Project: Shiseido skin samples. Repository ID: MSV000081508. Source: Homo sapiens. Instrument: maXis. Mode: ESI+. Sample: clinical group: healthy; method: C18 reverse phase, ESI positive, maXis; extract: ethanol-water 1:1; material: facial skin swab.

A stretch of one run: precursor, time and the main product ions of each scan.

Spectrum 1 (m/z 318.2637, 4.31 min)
LARGE [10-100%]: 199.1696 / 318.2618
SMALL [0-10%]: 148.0871 / 200.1728 / 201.1755 / 203.1181 / 207.0938 / 221.0522 / 225.1230 / 230.9303 / 248.9463 / 282.1607 / 289.0702 / 299.9097

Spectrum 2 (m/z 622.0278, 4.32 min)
LARGE [10-100%]: 538.0872 / 540.0169 / 540.9916 / 557.8698 / 622.0314
SMALL [0-10%]: 167.9365 / 212.9199 / 255.0218 / 283.1592 / 347.9956 / 477.9681 / 481.1164 / 582.8772 / 619.3707

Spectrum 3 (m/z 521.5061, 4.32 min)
LARGE [10-100%]: 103.0752 / 192.1417 / 313.1473 / 322.0899 / 361.1617 / 425.4232 / 480.4753 / 498.4992 / 498.9984 / 507.4990 / 508.0110 / 508.9882 / 510.0068 / 519.2917

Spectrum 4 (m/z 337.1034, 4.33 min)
LARGE [10-100%]: 157.0857 / 190.1025 / 276.1421 / 277.8847 / 280.9160 / 283.1087 / 291.1026 / 292.9362 / 299.2014 / 319.1422 / 324.9756 / 335.1828 / 335.2217 / 337.1034

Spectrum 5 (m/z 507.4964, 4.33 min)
LARGE [10-100%]: 133.0735 / 147.0983 / 173.1180 / 195.1106 / 218.9981 / 247.9336 / 319.9265 / 395.4840 / 454.9438 / 470.1713 / 489.9835 / 498.4973 / 505.2733 / 507.5037

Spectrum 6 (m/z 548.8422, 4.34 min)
LARGE [10-100%]: 98.0572 / 103.0733 / 117.0895 / 147.1011 / 161.1217 / 181.0518 / 243.1337 / 302.0284 / 335.8799 / 339.9043 / 356.0594 / 410.0778 / 500.2226 / 546.3657

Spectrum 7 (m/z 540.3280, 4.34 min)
LARGE [10-100%]: 87.0799 / 103.0758 / 117.0895 / 133.0854 / 147.0993 / 177.1154 / 191.1255 / 209.1213 / 270.8964 / 305.0784 / 487.5971 / 507.5005 / 517.3177 / 519.5099

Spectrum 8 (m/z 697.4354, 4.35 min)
LARGE [10-100%]: 697.4343
SMALL [0-10%]: 133.0855 / 191.1008 / 199.1095 / 275.0872 / 368.0000 / 398.8183 / 436.9252 / 453.1413 / 529.1431 / 546.3168 / 604.7712 / 647.7036 / 695.4286

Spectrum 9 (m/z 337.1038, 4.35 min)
LARGE [10-100%]: 151.0706 / 163.0575 / 233.0808 / 303.1517 / 317.2206 / 320.9047 / 335.1826 / 335.2314 / 337.1058
SMALL [0-10%]: 207.0540 / 215.1215 / 232.0665 / 267.1678 / 271.9526

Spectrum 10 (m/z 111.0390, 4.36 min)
LARGE [10-100%]: 88.0231 / 90.0069 / 96.0070 / 100.0146 / 100.0368

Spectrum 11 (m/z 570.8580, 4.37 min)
LARGE [10-100%]: 103.0736 / 117.0914 / 133.0860 / 133.1094 / 147.1002 / 161.1188 / 191.1294 / 239.1530 / 283.1739 / 301.1420 / 437.2350 / 477.3339 / 549.0158 / 568.3752

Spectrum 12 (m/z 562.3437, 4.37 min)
LARGE [10-100%]: 91.0529 / 103.0782 / 110.1022 / 118.0963 / 147.1038 / 163.0959 / 173.1174 / 287.6871 / 293.0738 / 354.3283 / 358.2392 / 403.2341 / 503.3923 / 552.7514

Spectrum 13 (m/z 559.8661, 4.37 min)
LARGE [10-100%]: 103.0760 / 133.0861 / 134.0871 / 137.0896 / 147.1082 / 161.1169 / 177.1097 / 203.0606 / 209.1356 / 221.1342 / 277.9903 / 472.5150 / 531.0176 / 550.9448

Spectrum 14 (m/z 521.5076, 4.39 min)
LARGE [10-100%]: 191.1276 / 337.8273 / 404.4828 / 435.8724 / 480.4889 / 490.5746 / 498.4959 / 507.5007 / 507.9946 / 508.5338 / 510.0071 / 510.6845 / 519.0163 / 519.2988

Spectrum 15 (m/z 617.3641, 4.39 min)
LARGE [10-100%]: 133.0889 / 147.1030 / 614.8786 / 615.3924 / 617.3599
SMALL [0-10%]: 103.0817 / 104.0825 / 117.0931 / 132.0732 / 259.1518 / 283.1681 / 533.9800 / 563.8434 / 598.3214

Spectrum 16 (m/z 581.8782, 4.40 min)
LARGE [10-100%]: 99.0767 / 167.0640 / 177.1042 / 179.1236 / 207.0594 / 212.1367 / 229.0615 / 231.1296 / 260.1051 / 275.1725 / 291.1977 / 348.2057 / 364.6629 / 580.3540

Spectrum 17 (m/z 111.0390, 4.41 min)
LARGE [10-100%]: 78.9100 / 78.9543 / 87.8993 / 88.0259 / 96.9234 / 97.0318 / 97.9374

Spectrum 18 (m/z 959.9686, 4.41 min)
LARGE [10-100%]: 195.0654 / 312.1136 / 351.1876 / 369.1306 / 556.0108 / 648.1986 / 761.7751 / 796.2939 / 867.2760 / 922.2905 / 952.6122 / 958.0082 / 958.3013 / 959.9629

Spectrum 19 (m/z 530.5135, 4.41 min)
LARGE [10-100%]: 123.0908 / 125.0944 / 163.0717 / 191.1299 / 313.0118 / 318.3136 / 344.1695 / 395.4880 / 430.3848 / 476.0854 / 486.3553 / 498.5032 / 507.4948 / 507.9982

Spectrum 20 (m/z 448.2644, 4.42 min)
LARGE [10-100%]: 103.0745 / 191.1299 / 233.0765 / 347.1732 / 445.7537 / 446.2745 / 448.2631
SMALL [0-10%]: 132.0681 / 161.1149 / 177.1103 / 235.1406 / 249.1084 / 389.2163 / 392.8898

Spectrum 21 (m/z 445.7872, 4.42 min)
LARGE [10-100%]: 81.0326 / 89.0622 / 103.0739 / 117.0919 / 133.0860 / 147.1003 / 177.1112 / 180.1056 / 191.1283 / 195.1252 / 239.1383 / 341.2198 / 365.8938 / 443.2468

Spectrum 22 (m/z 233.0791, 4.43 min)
LARGE [10-100%]: 101.0603 / 136.1157 / 194.0591 / 203.0575 / 209.1004 / 230.1389 / 233.0797
SMALL [0-10%]: 193.1442 / 195.9076 / 199.0596 / 203.1064 / 215.9455

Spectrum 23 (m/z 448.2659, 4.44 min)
LARGE [10-100%]: 103.0778 / 117.0901 / 133.0859 / 147.0988 / 189.0383 / 207.1453 / 249.1466 / 262.9111 / 263.1414 / 277.1556 / 363.2882 / 411.2729 / 445.7655 / 448.2635

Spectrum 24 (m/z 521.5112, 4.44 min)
LARGE [10-100%]: 95.0114 / 129.0526 / 223.0710 / 229.9215 / 312.8518 / 341.9531 / 489.2919 / 498.4951 / 498.9927 / 507.4931 / 508.0049 / 508.5137 / 509.9926 / 518.9966

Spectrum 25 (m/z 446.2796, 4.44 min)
LARGE [10-100%]: 89.0621 / 103.0747 / 117.0929 / 133.0835 / 147.1005 / 163.0717 / 179.1301 / 184.9906 / 209.1381 / 247.0834 / 262.9592 / 314.8136 / 319.1675 / 349.1878

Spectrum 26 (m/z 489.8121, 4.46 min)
LARGE [10-100%]: 89.0600 / 103.0749 / 117.0904 / 133.0876 / 147.1019 / 175.1008 / 177.1108 / 191.1288
SMALL [0-10%]: 86.0906 / 151.0834 / 160.1140 / 223.1503 / 248.9443 / 350.9089

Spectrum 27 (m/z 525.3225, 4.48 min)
LARGE [10-100%]: 85.0672 / 103.0749 / 104.0779 / 117.0927 / 133.0861 / 147.1016 / 161.1187 / 177.1066 / 181.1145 / 191.1199 / 192.1264 / 209.1381 / 253.1505 / 479.2865

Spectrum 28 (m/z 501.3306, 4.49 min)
LARGE [10-100%]: 101.0949 / 103.0753 / 117.0910 / 133.0846 / 147.1017 / 177.1111 / 192.1336 / 221.1530 / 283.1771 / 323.2125 / 357.9127 / 363.1172 / 471.3283 / 499.3135

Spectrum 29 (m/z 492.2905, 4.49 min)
LARGE [10-100%]: 117.0923 / 209.1218 / 211.1328 / 217.1248 / 221.1393 / 232.9384 / 250.1584 / 263.0745 / 275.1459 / 319.0931 / 349.1868 / 362.2511 / 403.2401 / 430.8589

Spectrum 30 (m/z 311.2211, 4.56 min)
LARGE [10-100%]: 85.1059 / 139.1147 / 225.8505 / 234.1507 / 275.1967 / 276.2104 / 276.9178 / 283.0204 / 292.1370 / 293.1824 / 293.2141 / 299.9091 / 301.1714 / 311.2234
